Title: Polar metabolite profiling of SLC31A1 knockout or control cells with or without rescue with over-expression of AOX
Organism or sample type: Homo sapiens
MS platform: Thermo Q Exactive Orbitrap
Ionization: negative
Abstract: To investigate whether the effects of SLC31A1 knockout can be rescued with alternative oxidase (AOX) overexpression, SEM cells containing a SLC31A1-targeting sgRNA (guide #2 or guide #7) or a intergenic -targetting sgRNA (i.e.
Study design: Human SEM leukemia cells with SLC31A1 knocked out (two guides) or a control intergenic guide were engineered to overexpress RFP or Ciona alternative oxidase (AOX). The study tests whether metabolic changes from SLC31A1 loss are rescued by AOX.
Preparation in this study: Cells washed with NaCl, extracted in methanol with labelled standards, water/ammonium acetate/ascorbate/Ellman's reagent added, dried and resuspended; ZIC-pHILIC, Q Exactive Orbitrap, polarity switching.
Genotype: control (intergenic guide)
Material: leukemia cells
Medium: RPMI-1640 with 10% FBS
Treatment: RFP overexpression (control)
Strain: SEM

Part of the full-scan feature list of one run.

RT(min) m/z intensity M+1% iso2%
17.87 440.924 1.2e5 - -
17.87 648.121 1.1e5 - -
17.87 417.863 8.7e4 - -
17.87 184.968 1.5e6 - -
17.87 312.915 1.3e6 - -
17.87 82.975 1.0e6 - -
17.87 931.699 7.7e5 35 -
17.87 983.679 7.5e5 - -
17.87 296.908 6.7e5 23 -
17.87 970.690 5.9e5 - -
17.87 719.267 5.8e5 - -
17.87 286.891 5.3e5 - -
17.87 614.805 4.8e5 - -
17.87 873.385 4.6e5 - -
17.87 156.955 4.1e5 - -
17.87 895.375 4.1e5 - -
17.87 167.961 3.8e5 - -
17.87 789.744 3.7e5 - -
17.87 567.832 3.7e5 - -
17.87 79.865 3.0e5 - -
17.87 865.732 2.6e5 - -
17.87 878.717 2.3e5 - -
17.87 571.822 2.1e5 - -
17.87 628.831 2.0e5 - -
17.87 205.974 1.7e5 - -
17.87 694.805 1.6e5 - -
17.87 191.951 1.6e5 - -
17.87 420.865 1.5e5 - -
17.87 222.927 1.5e5 - -
17.87 478.858 1.3e5 - -
17.87 122.931 1.3e5 - -
17.87 355.902 1.3e5 - -
17.87 394.853 1.3e5 - -
17.87 555.826 1.2e5 - -
17.87 100.219 1.2e5 - -
17.87 349.390 1.2e5 - -
17.87 284.958 9.3e4 - -
17.89 400.912 2.1e5 - -
17.89 294.939 1.7e5 - -
17.90 453.851 1.4e6 9 -
17.90 897.710 1.3e6 - -
17.90 686.282 7.4e5 - -
17.90 838.064 6.8e5 - -
17.90 860.054 6.0e5 - -
17.90 772.251 5.6e5 72 -
17.90 560.318 5.5e5 68 -
17.90 826.735 5.4e5 - -
17.90 825.232 5.0e5 - -
17.90 185.976 4.9e5 - -
17.90 845.231 4.0e5 - -
17.90 225.969 2.7e5 - -
17.90 951.197 2.6e5 - -
17.90 335.399 2.6e5 - -
17.90 182.989 2.2e5 - -
17.90 306.922 1.7e5 - -
17.90 611.816 1.0e5 - -
17.90 85.752 9.8e4 - -
17.92 227.948 1.1e6 - -
17.92 666.283 7.0e5 - -
17.92 633.298 6.9e5 60 -
17.92 375.923 5.2e5 - -
17.92 468.856 4.7e5 - -
17.92 588.837 4.6e5 19 -
17.92 505.849 4.2e5 - -
17.92 489.854 3.0e5 - -
17.92 449.862 2.6e5 - -
17.92 698.277 2.0e5 - -
17.92 758.760 1.4e6 27 -
17.92 482.872 1.3e6 9 -
17.92 802.743 1.2e6 - -
17.92 256.927 1.1e6 - -
17.92 272.922 1.1e6 - -
17.92 171.961 9.0e5 - -
17.92 362.892 7.6e5 - -
17.92 732.095 7.3e5 - -
17.92 402.885 6.5e5 - -
17.92 950.694 6.4e5 - -
17.92 408.884 5.4e5 - -
17.92 739.262 4.6e5 - -
17.92 243.979 4.6e5 - -
17.92 91.639 4.3e5 - -
17.92 123.971 4.0e5 - -
17.92 898.211 3.8e5 - -
17.92 696.776 3.2e5 - -
17.92 646.791 2.3e5 - -
17.92 230.948 2.2e5 - -
17.92 220.919 2.1e5 - -
17.92 138.999 2.1e5 - -
17.92 81.991 1.6e5 - -
17.92 76.200 1.4e5 - -
17.92 684.112 1.4e5 - -
17.92 400.656 1.2e5 - -
17.92 364.880 8.6e4 - -
17.94 613.302 6.1e5 - -
17.94 403.879 1.3e5 - -
17.94 401.083 8.1e4 - -
17.95 187.956 1.6e6 - -
17.95 908.713 1.3e6 - -
17.95 877.714 1.3e6 - -
17.95 480.853 1.0e6 - -
17.95 864.725 8.7e5 - -
17.95 526.829 8.2e5 - -
17.95 789.409 7.8e5 - -
17.95 295.406 6.9e5 - -
17.95 792.246 5.5e5 70 -
17.95 124.001 5.3e5 - -
17.95 228.942 4.4e5 - -
17.95 150.963 4.1e5 - -
17.95 686.783 3.9e5 - -
17.95 134.973 3.3e5 - -
17.95 878.216 3.2e5 - -
17.95 211.953 2.3e5 - -
17.95 838.399 1.6e5 - -
17.95 386.882 1.6e5 - -
17.95 412.887 1.1e5 - -
17.95 188.871 1.1e5 - -
17.95 351.962 1.1e5 - -
17.95 305.920 1.0e5 - -
17.95 586.820 8.8e4 - -
17.95 540.821 8.6e4 - -
17.96 673.801 2.9e5 - -
17.96 400.924 2.8e5 - -
17.96 334.939 2.4e5 - -
17.96 295.039 9.4e4 - -
17.97 441.865 1.3e6 - -
17.97 442.866 7.8e5 - -
17.97 522.864 7.6e5 12 -
17.97 147.963 5.2e5 - -
17.97 190.944 4.9e5 - -
17.97 548.829 4.3e5 - -
17.97 726.781 4.2e5 - -
17.97 237.932 3.9e5 - -
17.97 739.763 3.9e5 - -
17.97 620.817 3.4e5 - -
17.97 188.931 3.1e5 - -
17.97 931.196 2.8e5 - -
17.97 270.962 2.4e5 - -
17.97 898.713 2.3e5 - -
17.97 454.352 2.1e5 - -
17.97 271.946 2.0e5 - -
17.97 228.917 1.9e5 - -
17.97 199.955 1.4e5 - -
17.97 200.998 1.3e5 - -
17.97 154.015 1.3e5 - -
17.97 352.946 9.2e4 - -
17.97 256.237 8.6e4 - -
17.97 227.924 8.1e4 - -
17.99 481.888 3.8e5 - -
17.99 311.939 1.5e5 - -
17.99 310.954 1.1e5 - -
17.99 254.930 7.8e4 - -
17.99 190.955 1.1e6 - -
17.99 164.978 1.1e6 - -
17.99 754.088 8.0e5 - -
17.99 484.851 7.8e5 - -
17.99 654.792 6.7e5 - -
17.99 162.953 5.5e5 - -
17.99 99.006 3.8e5 - -
17.99 580.314 3.5e5 - -
17.99 760.760 3.3e5 - -
17.99 294.887 3.2e5 - -
17.99 388.888 3.2e5 - -
17.99 315.402 3.0e5 39 -
17.99 866.725 3.0e5 - -
17.99 165.974 2.3e5 - -
17.99 205.974 1.9e5 - -
17.99 840.764 1.7e5 - -
17.99 229.023 1.4e5 - -
17.99 257.922 1.3e5 - -
17.99 590.816 1.3e5 - -
17.99 188.956 1.2e5 - -
17.99 76.200 1.1e5 - -
17.99 648.121 8.3e4 - -
17.99 335.062 7.1e4 - -
18.02 140.978 1.5e6 - -
18.02 163.994 6.4e5 - -
18.02 984.181 1.8e5 - -
18.02 85.029 1.3e5 - -
18.02 350.929 1.2e5 - -
18.02 354.893 1.0e5 - -
18.04 966.018 1.8e5 - -
18.04 683.779 1.7e5 - -
18.04 646.790 8.8e4 - -
18.07 146.987 1.3e5 - -
18.07 204.990 1.2e5 - -
18.07 402.374 7.8e4 - -
18.09 162.968 4.2e5 - -
18.09 372.895 1.5e5 - -
18.09 100.002 1.4e5 - -
18.09 718.273 1.2e5 - -
18.09 123.004 8.3e4 - -
18.12 163.017 2.0e5 - -
18.12 103.414 8.1e4 - -
18.12 140.035 8.1e4 - -
18.12 527.330 7.7e4 - -
18.14 182.989 1.8e5 - -
18.14 188.929 1.8e5 - -
18.14 266.929 1.5e5 - -
18.14 246.930 9.9e4 - -
18.14 182.005 9.4e4 - -
